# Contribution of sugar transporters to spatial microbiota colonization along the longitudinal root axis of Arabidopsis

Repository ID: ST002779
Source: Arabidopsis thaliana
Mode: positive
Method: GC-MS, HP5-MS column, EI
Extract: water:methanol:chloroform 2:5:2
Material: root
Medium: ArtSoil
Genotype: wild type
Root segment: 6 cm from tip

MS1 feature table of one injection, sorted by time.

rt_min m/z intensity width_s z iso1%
5.30 132.044 3.3e3 2 - -
5.30 266.023 2.6e4 1 - -
5.30 262.119 1.1e4 1 - -
5.30 117.025 5.8e3 1 - -
5.30 174.047 4.2e3 1 - -
5.30 176.092 3.3e3 2 - -
5.31 160.046 8.3e3 1 - -
5.36 73.126 4.1e3 8 - -
5.38 144.085 4.7e3 8 - -
5.38 159.110 3.9e3 6 - -
5.42 207.041 3.2e3 1 - -
5.43 117.073 6.3e3 1 - -
5.44 89.043 1.7e4 2 1 12
5.44 69.070 8.8e3 2 - -
5.44 84.094 3.5e3 2 - -
5.46 128.078 2.5e4 1 - -
5.46 85.024 6.8e3 1 - -
5.46 84.027 5.1e3 1 - -
5.46 98.031 3.5e3 1 - -
5.46 129.078 3.1e3 1 - -
5.46 83.007 1.5e4 1 - -
5.49 116.054 1.4e4 1 - -
5.49 88.023 5.8e3 1 - -
5.49 129.039 5.1e3 2 - -
5.50 144.050 1.1e4 1 1 14
5.50 100.058 6.3e3 1 - -
5.52 191.004 2.9e3 2 - -
5.52 265.023 7.3e3 1 1 27
5.52 248.993 3.8e3 1 - -
5.53 88.058 3.1e3 3 - -
5.54 67.055 9.5e3 1 1 10
5.54 82.079 9.2e3 1 - -
5.54 83.086 6.5e3 2 - -
5.56 61.012 1.4e4 2 - -
5.56 69.070 9.9e3 2 - -
5.56 84.094 3.8e3 1 - -
5.56 119.078 2.4e4 1 1 10
5.56 105.054 4.5e3 1 - -
5.56 118.045 3.3e3 1 - -
5.63 207.036 8.6e3 3 - -
5.63 71.086 3.5e3 2 - -
5.66 154.107 3.2e3 2 - -
5.70 102.074 9.8e3 4 - -
5.74 136.056 3.2e3 1 - -
5.74 160.082 1.9e4 1 1 14
5.74 86.061 1.7e4 1 1 10
5.74 75.105 1.4e4 3 1 6
5.74 142.070 1.0e4 1 1 15
5.74 89.037 4.8e3 1 - -
5.74 100.059 3.2e3 2 - -
5.75 116.054 3.5e3 2 - -
5.76 131.089 2.3e4 1 - -
5.80 88.059 6.3e3 1 - -
5.80 160.104 4.0e3 1 1 14
5.80 89.044 3.1e3 1 - -
5.82 167.077 1.6e4 1 - -
5.82 122.008 1.3e4 1 1 12
5.82 136.028 5.6e3 1 - -
5.82 97.048 4.1e3 1 - -
5.82 83.033 3.3e3 1 - -
5.82 168.076 3.1e3 2 - -
5.82 137.031 3.0e3 1 - -
5.86 191.004 1.6e4 1 1 18
5.86 225.046 1.4e4 1 1 23
5.86 279.076 8.2e3 1 1 29
5.86 247.013 6.0e3 1 - -
5.86 210.030 5.8e3 1 - -
5.86 263.044 4.6e3 1 - -
5.86 189.024 4.1e3 1 1 21
5.87 154.036 3.0e3 1 - -
5.87 75.105 1.0e4 3 - -
5.94 83.050 4.1e3 1 - -
5.94 75.105 9.4e3 1 - -
5.97 174.061 1.8e4 1 1 14
5.97 74.019 5.2e3 1 - -
5.97 89.043 4.9e3 1 - -
5.97 295.106 3.8e3 3 1 28
5.97 208.035 3.6e3 3 - -
5.98 207.035 1.6e4 3 - -
5.99 72.056 7.9e3 1 - -
6.02 151.058 5.0e3 1 1 19
6.02 71.086 7.3e3 1 1 13
6.02 85.103 4.7e3 1 1 13
6.05 279.074 1.9e4 1 1 29
6.05 247.012 1.5e4 1 1 27
6.05 210.030 1.4e4 1 - -
6.05 193.013 1.1e4 1 - -
6.05 263.043 1.0e4 1 1 29
6.05 189.024 9.5e3 1 1 18
6.05 133.017 8.9e3 1 - -
6.05 192.004 7.6e3 1 - -
6.05 298.104 6.5e3 1 - -
6.05 176.991 6.3e3 1 - -
6.05 211.024 5.7e3 2 - -
6.05 265.054 5.5e3 1 1 30
6.05 133.047 5.2e3 2 - -
6.05 117.023 4.0e3 2 - -
6.05 119.000 3.3e3 1 - -
6.05 203.039 3.3e3 1 1 21
6.05 162.972 3.2e3 1 - -
6.05 115.005 3.1e3 2 - -
6.06 131.069 1.4e4 1 - -
6.06 63.007 1.1e4 2 - -
6.06 88.058 5.7e3 1 - -
6.06 100.023 3.8e3 2 - -
6.06 72.040 1.9e4 1 - -
6.06 60.026 1.4e4 1 - -
6.06 64.013 1.3e4 1 - -
6.06 187.091 1.2e4 1 1 13
6.06 118.050 7.7e3 1 - -
6.06 104.015 5.0e3 1 - -
6.06 88.020 3.4e3 1 - -
6.08 71.086 3.4e3 2 - -
6.10 88.035 2.1e4 1 1 11
6.10 75.105 1.6e4 4 - -
6.10 150.055 1.6e4 2 - -
6.10 129.039 1.4e4 1 - -
6.10 61.012 1.4e4 2 - -
6.10 175.062 1.2e4 1 1 18
6.10 193.092 1.2e4 1 1 14
6.10 101.043 1.1e4 2 - -
6.10 115.006 9.3e3 1 - -
6.10 151.045 9.1e3 1 1 12
6.10 66.522 8.2e3 2 - -
6.10 103.005 8.1e3 2 - -
6.10 203.058 7.4e3 1 1 24
6.10 67.018 5.9e3 2 - -
6.10 87.027 5.0e3 1 - -
6.10 70.024 4.6e3 1 - -
6.10 71.032 3.6e3 2 - -
6.10 88.536 3.5e3 1 - -
6.10 102.046 3.4e3 1 - -
6.10 105.018 4.2e3 2 - -
6.10 91.056 3.1e3 2 - -
6.11 129.074 1.0e4 1 - -
6.12 173.101 6.1e3 2 - -
6.12 143.053 4.8e3 2 - -
6.12 168.065 8.5e3 2 1 10
6.12 242.084 3.2e3 1 - -
6.13 115.058 2.5e4 2 1 12
6.13 108.027 5.9e3 1 - -
6.13 77.102 3.3e3 15 - -
6.13 168.064 7.2e3 2 1 12
6.14 128.090 3.2e3 2 - -
6.17 131.039 6.6e3 1 - -
6.17 221.085 6.9e3 1 1 27
6.19 117.037 2.6e4 1 1 13
6.19 131.050 1.4e4 1 - -
6.19 75.105 1.3e4 2 - -
6.19 129.038 6.7e3 1 - -
6.19 81.070 3.4e3 2 - -
6.20 132.058 3.1e3 2 - -
6.26 177.077 1.1e4 1 1 17
6.26 66.022 1.1e4 2 - -
6.26 205.072 7.3e3 1 1 17
6.26 133.046 7.2e3 1 - -
6.26 161.083 4.9e3 1 1 16
6.26 73.125 4.6e3 2 1 9
6.26 131.038 8.7e3 14 - -
6.27 207.034 1.9e4 1 1 23
6.27 281.105 6.0e3 2 1 26
6.27 193.011 5.6e3 2 - -
6.27 209.023 4.2e3 1 - -
6.27 237.049 6.9e3 1 1 21
6.38 74.046 1.0e4 2 - -
6.38 156.085 8.5e3 1 - -
6.38 130.033 7.4e3 1 - -
6.38 103.020 3.7e3 1 - -
6.39 174.096 4.9e3 1 1 17
6.39 154.033 3.2e3 2 - -
6.40 71.062 9.1e3 2 - -
6.40 128.084 6.9e3 1 - -
6.40 100.087 2.9e3 2 - -
6.40 110.022 8.0e3 2 - -
6.45 81.070 3.7e3 2 - -
6.45 173.101 1.8e4 1 1 16
6.45 130.070 1.4e4 16 - -
6.45 117.074 1.2e4 1 - -
6.45 155.090 1.1e4 1 - -
6.45 144.097 6.9e3 1 1 16
6.45 115.058 6.7e3 1 - -
6.47 131.037 6.3e3 3 - -
6.50 201.132 4.6e3 2 1 19
6.50 113.097 1.4e4 1 1 8
6.50 95.086 6.6e3 1 1 12
6.51 71.086 5.6e3 1 - -
6.54 105.035 1.7e4 1 1 8
6.54 136.051 4.2e3 1 - -
6.56 187.153 5.9e3 1 1 17
6.56 151.042 1.8e4 1 - -
6.56 245.045 5.1e3 1 - -
6.56 151.998 4.2e3 1 - -
6.56 103.057 4.0e3 2 - -
6.56 152.040 3.1e3 1 - -
6.56 274.055 4.4e3 2 - -
6.57 190.110 3.8e3 2 - -
6.58 71.086 3.2e3 2 - -
6.59 204.089 1.7e4 1 - -
6.59 66.022 7.2e3 3 - -
6.60 79.123 4.5e3 3 - -
